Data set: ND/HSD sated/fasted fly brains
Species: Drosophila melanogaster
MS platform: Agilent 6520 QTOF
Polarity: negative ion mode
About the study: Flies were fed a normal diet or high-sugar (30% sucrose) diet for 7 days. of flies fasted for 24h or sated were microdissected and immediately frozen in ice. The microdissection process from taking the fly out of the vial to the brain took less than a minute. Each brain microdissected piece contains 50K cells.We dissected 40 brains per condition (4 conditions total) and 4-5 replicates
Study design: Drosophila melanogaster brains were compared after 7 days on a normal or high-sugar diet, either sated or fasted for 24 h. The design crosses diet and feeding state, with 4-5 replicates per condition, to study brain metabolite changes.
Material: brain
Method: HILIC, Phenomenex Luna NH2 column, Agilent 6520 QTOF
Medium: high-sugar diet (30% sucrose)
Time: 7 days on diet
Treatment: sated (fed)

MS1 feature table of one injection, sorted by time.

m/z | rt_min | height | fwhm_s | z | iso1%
336.898 | 6.00 | 1.7e3 | 45 | - | -
192.902 | 6.02 | 1.0e3 | 33 | - | -
233.047 | 6.02 | 9.5e2 | 14 | - | -
177.043 | 6.02 | 8.4e2 | 6 | - | -
509.288 | 6.03 | 1.1e3 | 27 | - | -
205.159 | 6.03 | 9.5e2 | 29 | - | -
253.019 | 6.03 | 7.1e2 | 20 | - | -
285.046 | 6.05 | 9.2e2 | 54 | - | -
727.546 | 6.07 | 1.3e3 | 86 | - | -
507.272 | 6.07 | 1.2e3 | 32 | - | -
853.488 | 6.07 | 1.1e3 | 12 | - | -
161.045 | 6.07 | 8.7e2 | 29 | - | -
138.019 | 6.07 | 7.5e2 | 7 | - | -
247.044 | 6.08 | 1.8e3 | 54 | - | -
716.523 | 6.08 | 1.8e3 | 113 | - | -
201.039 | 6.08 | 1.0e3 | 46 | - | -
282.083 | 6.10 | 1.4e3 | 55 | - | -
214.190 | 6.10 | 9.7e2 | 17 | - | -
299.259 | 6.10 | 7.5e2 | 24 | - | -
234.922 | 6.10 | 7.1e2 | 16 | - | -
174.955 | 6.12 | 1.6e3 | 14 | - | -
743.541 | 6.13 | 1.7e3 | 153 | - | -
155.947 | 6.13 | 1.2e3 | 14 | - | -
177.039 | 6.13 | 1.1e3 | 9 | - | -
193.052 | 6.13 | 9.5e2 | 7 | - | -
717.526 | 6.15 | 8.0e2 | 72 | - | -
156.951 | 6.17 | 8.7e2 | 15 | - | -
201.035 | 6.20 | 9.1e2 | 16 | - | -
192.903 | 6.22 | 1.0e3 | 40 | - | -
233.047 | 6.22 | 9.3e2 | 5 | - | -
687.544 | 6.25 | 1.1e3 | 168 | - | -
261.062 | 6.25 | 8.1e2 | 8 | - | -
261.056 | 6.27 | 1.0e3 | 29 | - | -
1015.987 | 6.27 | 9.8e2 | 12 | - | -
862.544 | 6.33 | 7.3e2 | 8 | 1 | 42
115.065 | 6.35 | 7.3e2 | 9 | - | -
481.259 | 6.38 | 1.1e3 | 27 | - | -
200.173 | 6.50 | 2.1e3 | 37 | - | -
164.071 | 6.50 | 1.9e3 | 44 | - | -
481.256 | 6.50 | 1.1e3 | 17 | - | -
343.260 | 6.53 | 2.2e3 | 48 | - | -
297.244 | 6.53 | 8.0e2 | 27 | - | -
280.264 | 6.53 | 7.5e2 | 12 | - | -
691.976 | 6.62 | 1.3e3 | 14 | - | -
1015.983 | 6.62 | 1.3e3 | 81 | - | -
1042.042 | 6.62 | 8.5e2 | 10 | - | -
249.031 | 6.67 | 9.6e2 | 14 | - | -
193.054 | 6.67 | 8.0e2 | 13 | - | -
270.882 | 6.70 | 7.5e2 | 11 | - | -
115.069 | 6.72 | 8.6e2 | 8 | - | -
176.982 | 6.72 | 7.5e2 | 19 | - | -
141.019 | 6.80 | 9.2e2 | 7 | - | -
208.068 | 6.83 | 1.2e3 | 18 | - | -
261.058 | 6.83 | 7.4e2 | 43 | - | -
378.088 | 6.85 | 8.7e2 | 43 | - | -
176.046 | 6.87 | 1.1e3 | 37 | - | -
156.946 | 6.87 | 7.4e2 | 20 | - | -
148.043 | 6.93 | 1.6e3 | 36 | - | -
233.045 | 6.93 | 7.8e2 | 20 | - | -
176.981 | 6.93 | 7.4e2 | 10 | - | -
342.111 | 6.95 | 1.4e3 | 35 | - | -
176.043 | 6.95 | 1.1e3 | 10 | - | -
185.154 | 6.97 | 1.6e3 | 42 | - | -
279.234 | 6.97 | 7.0e2 | 7 | - | -
174.957 | 6.98 | 1.2e3 | 26 | - | -
270.879 | 6.98 | 1.0e3 | 21 | - | -
292.891 | 7.02 | 7.6e2 | 33 | - | -
210.923 | 7.05 | 1.2e3 | 30 | - | -
235.181 | 7.07 | 8.4e2 | 41 | - | -
363.089 | 7.12 | 1.0e3 | 31 | - | -
270.880 | 7.13 | 9.8e2 | 26 | - | -
353.207 | 7.13 | 7.0e2 | 36 | - | -
194.938 | 7.15 | 1.4e3 | 32 | - | -
249.032 | 7.15 | 1.1e3 | 14 | - | -
156.947 | 7.15 | 8.7e2 | 11 | - | -
1000.917 | 7.17 | 1.4e3 | 17 | - | -
741.527 | 7.17 | 1.0e3 | 98 | - | -
176.982 | 7.20 | 1.0e3 | 15 | - | -
208.070 | 7.25 | 1.1e3 | 15 | - | -
379.082 | 7.35 | 1.5e3 | 28 | - | -
233.043 | 7.37 | 7.1e2 | 7 | - | -
261.059 | 7.42 | 8.3e2 | 9 | - | -
270.882 | 7.47 | 8.7e2 | 13 | - | -
340.231 | 7.50 | 2.4e3 | 31 | - | -
172.144 | 7.50 | 8.5e2 | 8 | - | -
210.923 | 7.52 | 1.3e3 | 7 | - | -
194.941 | 7.53 | 1.4e3 | 8 | - | -
176.929 | 7.55 | 8.9e2 | 28 | - | -
336.897 | 7.57 | 1.5e3 | 54 | - | -
176.983 | 7.57 | 1.1e3 | 20 | - | -
958.972 | 7.63 | 8.3e2 | 123 | - | -
212.073 | 7.65 | 7.5e2 | 6 | - | -
120.038 | 7.68 | 7.6e2 | 17 | - | -
261.056 | 7.70 | 7.8e2 | 39 | - | -
177.037 | 7.70 | 7.4e2 | 13 | - | -
210.923 | 7.72 | 1.4e3 | 14 | - | -
156.946 | 7.72 | 1.1e3 | 21 | - | -
249.033 | 7.72 | 1.1e3 | 30 | - | -
176.980 | 7.72 | 1.0e3 | 12 | - | -
292.890 | 7.72 | 8.4e2 | 33 | - | -
